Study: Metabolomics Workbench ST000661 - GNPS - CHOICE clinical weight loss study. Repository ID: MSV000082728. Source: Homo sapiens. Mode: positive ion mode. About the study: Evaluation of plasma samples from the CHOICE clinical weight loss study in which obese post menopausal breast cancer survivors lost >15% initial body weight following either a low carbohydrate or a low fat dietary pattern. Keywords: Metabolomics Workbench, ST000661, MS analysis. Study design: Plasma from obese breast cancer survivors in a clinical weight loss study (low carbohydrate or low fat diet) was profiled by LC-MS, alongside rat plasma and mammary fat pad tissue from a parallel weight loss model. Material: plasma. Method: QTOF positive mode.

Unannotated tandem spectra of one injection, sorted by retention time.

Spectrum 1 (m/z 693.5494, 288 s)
693.546 100
184.073 40
621.311 9
185.077 8
565.261 3
675.524 3
186.078 2

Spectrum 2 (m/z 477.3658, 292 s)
477.361 100
59.064 64
417.156 13
223.052 10
375.326 6

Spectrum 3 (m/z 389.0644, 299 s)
195.036 100
116.969 30
371.054 21
389.065 8
134.978 5

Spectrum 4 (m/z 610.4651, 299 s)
431.385 100
165.091 29
593.444 18
355.066 18
593.491 9
416.225 7
575.284 5
468.382 5

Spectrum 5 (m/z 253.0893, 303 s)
195.036 100
116.969 86
59.064 41
253.088 10
134.979 9
88.938 4

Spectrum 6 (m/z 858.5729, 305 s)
858.582 100
514.462 12
697.520 12
638.446 10
184.073 7
800.573 6
675.538 6
798.500 5
514.440 5
59.067 4
695.527 2
514.507 2
262.251 2
773.518 2
773.498 1
516.480 1
474.459 1
796.508 1

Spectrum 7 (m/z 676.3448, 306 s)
184.073 100
185.077 13
658.539 6
674.413 5
616.174 4
125.001 4

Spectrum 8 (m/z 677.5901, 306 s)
184.074 100
185.077 33
186.078 16
659.536 4

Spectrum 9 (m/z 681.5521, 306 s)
681.554 100
621.310 40
622.480 31
498.482 14
184.072 10
565.248 8
639.319 8
509.188 6
468.479 6
492.475 5
498.507 4
185.080 4
474.469 3
387.185 2

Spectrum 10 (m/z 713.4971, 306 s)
713.497 100
654.423 19
184.073 8
530.425 3
444.217 2
475.256 2
503.292 2
162.957 2
503.317 1
711.237 1

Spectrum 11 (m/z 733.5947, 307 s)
675.544 100
184.074 40
733.589 20

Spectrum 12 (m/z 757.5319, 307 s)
757.534 100
697.526 45
638.449 16
514.465 10
640.448 7
699.528 6
705.510 4
184.073 4
680.468 3
620.423 3
516.452 3
699.556 3
698.464 3
487.307 2

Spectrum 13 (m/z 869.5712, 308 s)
675.542 100
184.074 26
869.571 23

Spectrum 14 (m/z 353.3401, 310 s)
353.342 100
232.983 68
293.005 65
69.073 45
148.889 18
146.873 16
285.281 14
195.035 6
250.994 4

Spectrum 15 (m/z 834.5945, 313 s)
834.596 100
816.583 43
492.477 35
184.074 14
510.490 8
236.239 8
723.547 5
264.270 4
474.467 4
664.464 3
654.523 2
774.539 2

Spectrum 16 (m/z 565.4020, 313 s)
371.055 100
195.037 25
565.405 21
329.008 12
203.143 12
311.000 7
363.272 7
133.066 7

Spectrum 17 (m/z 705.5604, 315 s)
705.569 100
184.074 24
186.079 12
185.077 9
187.081 3
687.565 1
703.375 1
632.332 1

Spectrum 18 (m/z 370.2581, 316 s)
370.256 100
361.251 47
162.946 33
262.252 16
118.921 15
222.015 9
93.070 5

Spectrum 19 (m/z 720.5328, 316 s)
720.535 100
500.485 11
518.494 10
680.435 6
184.073 5
690.994 4
691.013 3
461.788 3
654.416 2
650.438 1
636.396 1
185.076 1
262.254 1
280.270 1
280.262 1
370.252 1
346.017 1

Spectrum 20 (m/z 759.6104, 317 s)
701.557 100
184.073 27

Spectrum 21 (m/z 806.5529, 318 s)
806.554 100
661.467 40
184.074 28
660.461 4
760.549 4
724.537 3
693.453 3
748.543 3
706.468 2
662.476 2
550.353 2
606.413 2
665.466 2
690.466 2

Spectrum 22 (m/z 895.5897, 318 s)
701.557 100
184.073 23
895.586 19

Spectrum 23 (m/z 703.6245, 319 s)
184.074 100
185.077 32
186.078 14

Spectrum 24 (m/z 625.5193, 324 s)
625.520 100
195.037 28
339.290 12
431.360 4
195.081 2
431.122 2
116.969 2
337.285 1
621.361 1

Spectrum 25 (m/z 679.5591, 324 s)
679.564 100
184.073 39
185.077 16
59.063 8
186.077 5
469.322 2
331.131 2

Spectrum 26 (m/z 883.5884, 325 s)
689.557 100
184.073 25
883.587 20

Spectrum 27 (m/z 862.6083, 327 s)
804.555 100
862.606 22
184.074 13
602.520 12

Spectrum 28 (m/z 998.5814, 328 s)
804.554 100
998.578 29
184.074 10

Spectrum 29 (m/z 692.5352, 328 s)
184.073 100
185.077 46
186.077 39
187.080 6

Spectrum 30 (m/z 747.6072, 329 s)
689.555 100
747.598 66
184.073 50

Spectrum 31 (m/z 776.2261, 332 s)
776.231 100
184.074 46
371.101 37
355.069 30
741.194 19
281.053 17
341.017 15
730.538 15
445.120 14
429.094 13
503.102 10
519.130 6
223.062 5
593.460 4
717.441 4
266.998 3
359.039 3
717.466 2
297.084 2
593.441 2

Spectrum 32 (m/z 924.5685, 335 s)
730.536 100
924.566 28
184.073 11

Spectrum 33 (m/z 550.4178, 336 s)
550.422 100
378.409 38
396.422 18
532.421 14
533.478 10
396.451 8
533.465 8
532.447 6
378.446 2

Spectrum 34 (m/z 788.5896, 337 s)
730.536 100
184.073 24
594.478 6

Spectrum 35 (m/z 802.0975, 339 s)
219.175 100
784.527 16
203.144 4

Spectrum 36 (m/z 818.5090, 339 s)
818.515 100
759.429 15
806.509 9
184.075 7
516.323 5
806.535 4
162.956 2
635.484 2
527.347 2
759.401 1
219.172 1
217.157 1
370.169 1
806.480 1
588.344 1
759.494 1
186.083 1

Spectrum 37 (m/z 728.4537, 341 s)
184.074 100
219.176 36
728.445 13
710.578 10
185.078 10
300.133 6
711.481 6
313.269 6
587.534 5
599.506 5
668.516 4

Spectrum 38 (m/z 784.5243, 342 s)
219.174 100
184.074 42
766.539 5
728.459 4

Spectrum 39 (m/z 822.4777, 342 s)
822.483 100
763.471 6
639.480 5
184.075 3
764.532 1
639.501 1

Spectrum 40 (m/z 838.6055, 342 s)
780.553 100
838.607 15
184.073 15
578.524 8
